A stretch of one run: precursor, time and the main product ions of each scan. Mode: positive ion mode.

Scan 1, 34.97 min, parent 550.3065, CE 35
vs > 70 %	371.1744

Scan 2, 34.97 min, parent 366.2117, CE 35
vs > 70 %	349.3061	314.1829
s 30–70 %	331.9850
m 10–30 %	361.7077	339.3320	337.0368	331.0909	313.1258	132.9727
w ≤ 10 %	323.0832

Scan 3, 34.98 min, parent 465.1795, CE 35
vs > 70 %	338.9542	321.8354	320.8937
s 30–70 %	339.8435
m 10–30 %	447.4661	338.2751	320.0869	162.8418
w ≤ 10 %	302.9550	145.0810

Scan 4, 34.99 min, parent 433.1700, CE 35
vs > 70 %	253.0963
m 10–30 %	415.0201	254.1599
w ≤ 10 %	326.8074

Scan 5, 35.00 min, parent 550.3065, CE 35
vs > 70 %	371.2075
w ≤ 10 %	372.3345

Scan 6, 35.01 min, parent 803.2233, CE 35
vs > 70 %	640.9600	479.1088
s 30–70 %	317.1033
w ≤ 10 %	788.9321	785.2979

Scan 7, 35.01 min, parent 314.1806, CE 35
vs > 70 %	297.0076

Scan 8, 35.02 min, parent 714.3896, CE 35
vs > 70 %	696.2706	322.0422
s 30–70 %	484.8661	323.0866	321.0933
m 10–30 %	661.1018	642.9082	595.6874	545.1202	539.2722

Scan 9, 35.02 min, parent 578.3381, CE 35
vs > 70 %	371.1364

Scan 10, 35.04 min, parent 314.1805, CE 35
vs > 70 %	297.1104

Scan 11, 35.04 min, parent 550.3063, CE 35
vs > 70 %	371.2363

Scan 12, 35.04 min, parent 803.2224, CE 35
vs > 70 %	641.0495	479.1138
s 30–70 %	317.0799
w ≤ 10 %	785.2640	623.1624	461.1614

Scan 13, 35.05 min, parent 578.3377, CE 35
vs > 70 %	371.1962

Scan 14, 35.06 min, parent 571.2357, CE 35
vs > 70 %	409.2984
m 10–30 %	553.0839
w ≤ 10 %	451.3242	441.2947	423.1596	410.3625	391.2214	389.1110	387.4529	237.2646

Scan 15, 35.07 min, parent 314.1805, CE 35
vs > 70 %	297.1013

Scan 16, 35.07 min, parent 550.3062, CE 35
vs > 70 %	371.1761
w ≤ 10 %	372.2764

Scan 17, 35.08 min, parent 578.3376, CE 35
vs > 70 %	371.1699

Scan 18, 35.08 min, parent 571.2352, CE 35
vs > 70 %	409.2029
m 10–30 %	553.2510	552.5396
w ≤ 10 %	535.2780	509.3082	481.2857	464.4134	423.1401	395.1191	391.3748

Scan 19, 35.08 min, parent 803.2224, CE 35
vs > 70 %	641.0606	479.1613
s 30–70 %	317.0986
w ≤ 10 %	772.0768

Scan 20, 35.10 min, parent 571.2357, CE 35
vs > 70 %	409.2692
m 10–30 %	553.1993
w ≤ 10 %	554.2609	505.9528

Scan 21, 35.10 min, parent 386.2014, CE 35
vs > 70 %	340.3828
s 30–70 %	326.3323
m 10–30 %	368.6888	368.0635	364.7824	353.7493	327.9007	294.9725	240.9595	223.9546

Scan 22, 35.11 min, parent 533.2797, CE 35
vs > 70 %	282.2623
s 30–70 %	515.1840
m 10–30 %	516.2858	471.2059	434.0093	283.2907
w ≤ 10 %	451.1892	357.2816	262.2084	205.2476

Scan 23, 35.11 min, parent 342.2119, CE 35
vs > 70 %	297.0726

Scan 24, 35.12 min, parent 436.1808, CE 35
vs > 70 %	392.1866	275.2231
s 30–70 %	417.2471
m 10–30 %	418.2437	400.8518	315.8190	305.0542	296.3271	239.0714
w ≤ 10 %	390.3238

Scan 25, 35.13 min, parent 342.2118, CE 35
vs > 70 %	297.0971

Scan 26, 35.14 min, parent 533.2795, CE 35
vs > 70 %	515.2881
s 30–70 %	471.4095	371.3206	357.1698	283.3094
m 10–30 %	489.1344	487.1865	403.2948	401.3557	291.2892

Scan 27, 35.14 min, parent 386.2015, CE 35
vs > 70 %	340.3234
m 10–30 %	368.2233	359.1941	341.3476	224.0981
w ≤ 10 %	343.0764	326.3182	324.1857	223.2572	137.1272

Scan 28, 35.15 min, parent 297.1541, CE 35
vs > 70 %	279.0479
s 30–70 %	251.1113	102.9156
m 10–30 %	235.0718	190.8905	176.9635	146.8765
w ≤ 10 %	195.0745	163.0403	133.0066

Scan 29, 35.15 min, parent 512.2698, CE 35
vs > 70 %	350.3146
s 30–70 %	349.3296
m 10–30 %	494.1382	484.5211	468.7348	430.9337	388.2189	351.3000	336.2523	332.9655

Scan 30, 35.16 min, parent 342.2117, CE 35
vs > 70 %	297.0565

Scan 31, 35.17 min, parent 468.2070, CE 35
vs > 70 %	450.2817	402.1453	307.0998
s 30–70 %	453.0674	432.3502	390.1687	380.1552	324.2716
m 10–30 %	424.0671	288.2346

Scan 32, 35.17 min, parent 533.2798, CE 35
vs > 70 %	515.3107	471.1686
m 10–30 %	516.3543	500.3979	444.9533	403.2055	401.0497	369.1913	343.1182	294.7080

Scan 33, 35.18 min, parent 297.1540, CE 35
vs > 70 %	279.0722
s 30–70 %	251.1215	102.8954
m 10–30 %	235.0062	190.9570	177.0007	147.0146	132.9458
w ≤ 10 %	209.1239	88.8658

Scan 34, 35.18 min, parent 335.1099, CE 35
vs > 70 %	317.1559	286.1384	277.1168
s 30–70 %	287.1623
m 10–30 %	316.1090	275.1649	172.1005	171.0555
w ≤ 10 %	319.7887	289.1591

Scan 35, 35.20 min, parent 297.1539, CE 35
vs > 70 %	279.0679
s 30–70 %	251.0330	102.9231
m 10–30 %	235.1225	191.0240	177.1019	146.9789
w ≤ 10 %	163.0753	133.0811	88.9960

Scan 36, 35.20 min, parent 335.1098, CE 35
vs > 70 %	317.2013	286.1174	277.1249
s 30–70 %	287.2011
m 10–30 %	298.9301	289.1964	172.1022	171.0783
w ≤ 10 %	315.6855	181.0250

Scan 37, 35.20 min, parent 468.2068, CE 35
vs > 70 %	450.2961
m 10–30 %	451.5462	438.1111	432.4844	406.6762	396.8042	368.1903	323.8095
w ≤ 10 %	304.1253	283.0597

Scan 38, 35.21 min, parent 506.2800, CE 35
vs > 70 %	327.0853
w ≤ 10 %	253.1749

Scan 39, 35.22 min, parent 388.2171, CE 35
vs > 70 %	371.2711

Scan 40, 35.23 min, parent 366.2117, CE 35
vs > 70 %	348.2070
s 30–70 %	330.9310	330.0794	324.0716	322.2798	312.7351
m 10–30 %	320.8991	313.3456	195.0882	169.0131

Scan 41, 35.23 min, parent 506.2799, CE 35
vs > 70 %	327.2276
w ≤ 10 %	253.1335

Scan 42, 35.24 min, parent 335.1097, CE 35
vs > 70 %	317.1519	286.2020
s 30–70 %	287.3002	277.2007
m 10–30 %	299.0825	289.0179	233.1288	205.0544	172.1052	171.2121

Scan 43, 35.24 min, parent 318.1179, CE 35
vs > 70 %	261.1678
m 10–30 %	300.2190	139.0045
w ≤ 10 %	301.0744	156.0888

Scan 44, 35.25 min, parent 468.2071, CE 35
vs > 70 %	450.2033
s 30–70 %	432.0929	307.2186
m 10–30 %	438.9657	422.4655	402.1097	396.4221	379.1210	351.3253	300.1667

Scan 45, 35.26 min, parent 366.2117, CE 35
vs > 70 %	348.1672
s 30–70 %	331.1974	313.1643
m 10–30 %	348.8882	280.3481	204.0427	191.0169	187.1087	151.1441	133.1560

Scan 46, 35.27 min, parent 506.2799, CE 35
vs > 70 %	327.1682
w ≤ 10 %	253.0723

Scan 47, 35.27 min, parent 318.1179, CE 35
vs > 70 %	261.1286
m 10–30 %	300.3437	138.9530
w ≤ 10 %	301.1148	156.0666

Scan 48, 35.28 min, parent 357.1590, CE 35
vs > 70 %	269.1006
m 10–30 %	251.1023
w ≤ 10 %	339.2690

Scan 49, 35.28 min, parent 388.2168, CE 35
vs > 70 %	371.2795

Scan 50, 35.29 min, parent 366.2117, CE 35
vs > 70 %	330.7778	313.2296
s 30–70 %	349.1095
m 10–30 %	348.2317	324.0189	290.3162	233.9388	133.1431	126.9303
w ≤ 10 %	217.9436

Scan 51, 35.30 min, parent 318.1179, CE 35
vs > 70 %	261.1703
s 30–70 %	300.7310	139.0359
m 10–30 %	300.1107	155.9594
w ≤ 10 %	299.3706

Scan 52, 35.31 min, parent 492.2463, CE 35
vs > 70 %	456.9689	456.3360	439.0498	295.0987	277.0309
s 30–70 %	474.3264
m 10–30 %	447.0358	282.2570
w ≤ 10 %	475.3262	438.2359

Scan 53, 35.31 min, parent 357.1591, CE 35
vs > 70 %	269.0507
m 10–30 %	251.1371
w ≤ 10 %	339.2746

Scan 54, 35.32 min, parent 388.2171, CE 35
vs > 70 %	371.2263
w ≤ 10 %	370.0550

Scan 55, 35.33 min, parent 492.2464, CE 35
vs > 70 %	438.7423
s 30–70 %	457.0843	456.4533	295.2083	277.0695
w ≤ 10 %	479.4406	447.3828

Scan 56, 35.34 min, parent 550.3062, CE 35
vs > 70 %	371.1498

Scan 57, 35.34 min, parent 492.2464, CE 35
vs > 70 %	457.9129	439.8697
s 30–70 %	456.9747	296.0511
m 10–30 %	475.1223	438.9406	363.0031	295.1551	278.1598	277.2413

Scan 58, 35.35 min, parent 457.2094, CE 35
vs > 70 %	439.2351	413.1344	289.0726
s 30–70 %	379.0994	335.3141	295.2057	277.1194
m 10–30 %	395.2522	293.0318	218.8835

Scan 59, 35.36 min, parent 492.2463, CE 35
vs > 70 %	456.9683	438.9682
s 30–70 %	456.1984	295.1339	277.0451
w ≤ 10 %	438.1974

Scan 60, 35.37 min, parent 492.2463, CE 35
vs > 70 %	457.9405
s 30–70 %	439.9482	439.1404	296.1242	278.1027
m 10–30 %	475.0582	456.9817	295.0731	276.9957

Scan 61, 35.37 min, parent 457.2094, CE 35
vs > 70 %	438.9909
s 30–70 %	295.1307	289.0433
m 10–30 %	413.4258	395.3205	335.2787	325.2047	315.0179	277.2455
w ≤ 10 %	189.1134

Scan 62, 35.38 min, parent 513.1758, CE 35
vs > 70 %	495.1960
s 30–70 %	350.3056
m 10–30 %	351.3162	349.3600
w ≤ 10 %	477.2869

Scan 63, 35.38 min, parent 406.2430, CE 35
vs > 70 %	388.1881	362.2878
s 30–70 %	374.8353
m 10–30 %	387.2090	361.1289	351.0835	347.1803	249.2393	243.9299	242.0641

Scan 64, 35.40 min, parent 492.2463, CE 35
vs > 70 %	457.7952	440.0229
s 30–70 %	456.8335	439.1570	296.1790
m 10–30 %	474.9083	295.0374	278.0880	276.9906
w ≤ 10 %	331.2056

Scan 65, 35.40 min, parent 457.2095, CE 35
vs > 70 %	439.1900
m 10–30 %	413.0927	339.2073	295.2168	293.2048	289.2142	277.0603
w ≤ 10 %	371.3213	335.4012	307.2480

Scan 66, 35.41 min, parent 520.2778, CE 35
vs > 70 %	277.0024
s 30–70 %	438.9073	295.1318
m 10–30 %	189.1118
w ≤ 10 %	456.9172

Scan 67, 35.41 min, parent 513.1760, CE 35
vs > 70 %	495.1768
s 30–70 %	350.1713
m 10–30 %	351.1329	349.2168
w ≤ 10 %	477.3022

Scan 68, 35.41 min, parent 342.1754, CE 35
vs > 70 %	297.0637
m 10–30 %	324.6738
w ≤ 10 %	279.0939	162.8550

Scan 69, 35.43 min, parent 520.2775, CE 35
vs > 70 %	277.0710
s 30–70 %	438.8720	295.0904	188.9922
w ≤ 10 %	456.6688

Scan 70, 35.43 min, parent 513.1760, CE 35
vs > 70 %	495.2291
m 10–30 %	351.2556	350.3090
w ≤ 10 %	477.2205	349.2283

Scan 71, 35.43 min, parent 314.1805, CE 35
vs > 70 %	296.9612

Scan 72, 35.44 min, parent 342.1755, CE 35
vs > 70 %	297.0519
m 10–30 %	162.9126

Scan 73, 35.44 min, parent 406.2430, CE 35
vs > 70 %	389.1745	245.0476
s 30–70 %	391.3252	364.6704	363.1118	360.4395	336.2704	286.9421
m 10–30 %	281.3000	244.1974

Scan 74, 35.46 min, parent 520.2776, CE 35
vs > 70 %	277.0224
s 30–70 %	438.8527	295.1360	189.0932
w ≤ 10 %	456.8644	438.2303

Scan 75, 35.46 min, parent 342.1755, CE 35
vs > 70 %	297.0541
w ≤ 10 %	314.3665	279.0948	179.9858

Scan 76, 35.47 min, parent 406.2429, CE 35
vs > 70 %	389.2275
s 30–70 %	388.3758	362.3953	336.1645	319.0455	303.1426	297.9772	163.0187
m 10–30 %	349.2721	244.0614

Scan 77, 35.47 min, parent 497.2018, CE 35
vs > 70 %	479.2680
m 10–30 %	461.2646	335.2142
w ≤ 10 %	480.3612	317.2141

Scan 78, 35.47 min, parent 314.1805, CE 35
vs > 70 %	297.0936
m 10–30 %	300.1471
w ≤ 10 %	291.0276	254.2662

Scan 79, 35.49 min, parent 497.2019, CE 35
vs > 70 %	479.2678
m 10–30 %	461.2663	335.2256
w ≤ 10 %	480.2673	317.2007	191.1178

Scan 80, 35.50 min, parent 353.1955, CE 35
vs > 70 %	191.0565
w ≤ 10 %	335.2965	173.0564

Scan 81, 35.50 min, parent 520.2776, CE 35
vs > 70 %	278.0243
s 30–70 %	439.9549	296.0668	295.0490	277.0149
m 10–30 %	439.0635	190.0333	189.0215
w ≤ 10 %	457.9773	457.3093

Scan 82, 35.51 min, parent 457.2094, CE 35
vs > 70 %	439.8665
m 10–30 %	414.4837	336.1653	296.2512	277.9936
w ≤ 10 %	441.0239	422.0934	328.3105	290.1536	133.1505

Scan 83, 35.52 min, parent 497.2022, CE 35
vs > 70 %	479.2441
m 10–30 %	461.2841	335.1902
w ≤ 10 %	480.2565	317.1897	191.1524

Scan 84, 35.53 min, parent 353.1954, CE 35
vs > 70 %	191.1408
w ≤ 10 %	335.2619	173.2234

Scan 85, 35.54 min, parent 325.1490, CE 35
vs > 70 %	268.1769
s 30–70 %	269.1823
m 10–30 %	307.0108
w ≤ 10 %	293.0251

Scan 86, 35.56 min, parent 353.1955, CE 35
vs > 70 %	191.0347
m 10–30 %	335.1365
w ≤ 10 %	172.9882

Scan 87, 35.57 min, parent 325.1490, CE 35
vs > 70 %	268.1503
s 30–70 %	269.1942
m 10–30 %	307.0886
w ≤ 10 %	293.1771

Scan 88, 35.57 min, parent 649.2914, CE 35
vs > 70 %	631.2527	487.1462
m 10–30 %	605.2873	568.0165	527.2505	503.2686	473.3069	323.2427	275.0341	191.0068

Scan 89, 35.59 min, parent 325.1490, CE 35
vs > 70 %	268.1112
s 30–70 %	269.2071
m 10–30 %	307.0136

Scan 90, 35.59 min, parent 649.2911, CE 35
vs > 70 %	631.3166
s 30–70 %	605.3465	491.3796	487.2708	311.2852
m 10–30 %	627.2558	511.2556	419.0174	349.1748	325.2765

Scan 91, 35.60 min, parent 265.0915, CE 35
vs > 70 %	247.1317
s 30–70 %	219.2264
m 10–30 %	249.9685	246.1983	237.0455	228.8165	203.0039	192.7961	187.1573	132.1184

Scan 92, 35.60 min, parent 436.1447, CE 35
vs > 70 %	417.3680
s 30–70 %	418.3128	390.2357	275.2013
m 10–30 %	399.3232	389.2834	378.4536	344.9951	273.0684	265.0417

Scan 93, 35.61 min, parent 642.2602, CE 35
vs > 70 %	510.3393
s 30–70 %	624.1172	509.4197
m 10–30 %	481.3126	479.9687	476.6788	348.4229	347.8050	346.8342	319.1794

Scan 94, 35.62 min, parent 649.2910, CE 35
vs > 70 %	631.1171	487.2466
s 30–70 %	565.8946	473.0788
m 10–30 %	620.5273	613.3039	606.2330	602.1307	566.8902	455.3435

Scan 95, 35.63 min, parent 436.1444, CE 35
vs > 70 %	417.3255
s 30–70 %	418.2075	391.3605	275.0177	273.1338
m 10–30 %	418.9705	366.3882	362.2796	330.1152	274.1864

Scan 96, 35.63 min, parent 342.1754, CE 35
vs > 70 %	325.2147	314.3288
s 30–70 %	298.1448	243.2055
m 10–30 %	326.0372	315.3548	299.2564	181.0547
w ≤ 10 %	333.8618	162.9277

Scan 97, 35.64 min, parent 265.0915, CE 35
vs > 70 %	247.1257
m 10–30 %	228.9854	221.2327	219.0860	207.1101	193.0502	174.9436	132.1731
w ≤ 10 %	237.1114	202.8786

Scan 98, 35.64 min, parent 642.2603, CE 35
vs > 70 %	510.2195
s 30–70 %	624.1923	509.1148	481.4359	348.0779
m 10–30 %	606.3519	565.8434	480.4038	479.7944	347.0291

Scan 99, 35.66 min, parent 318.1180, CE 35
vs > 70 %	300.1427	139.1089
s 30–70 %	300.8682	288.1118	261.1619	258.0888
m 10–30 %	303.1818	290.0132	225.2673	216.1516

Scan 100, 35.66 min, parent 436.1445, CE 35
vs > 70 %	417.4348	275.1703
s 30–70 %	418.3378	274.0601	264.9444
m 10–30 %	392.2570	363.1656	335.1775	332.3846	273.1440

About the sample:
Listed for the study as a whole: Petroselinum crispum, blank sample
Acquired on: LTQ-FT (Thermo Fisher Scientific)
This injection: cultivar: Paramount; treatment: greenhouse grown, 15N labeled; organism: Petroselinum crispum; tissue: shoot
Dataset: LC-MS analysis of parsley
Repository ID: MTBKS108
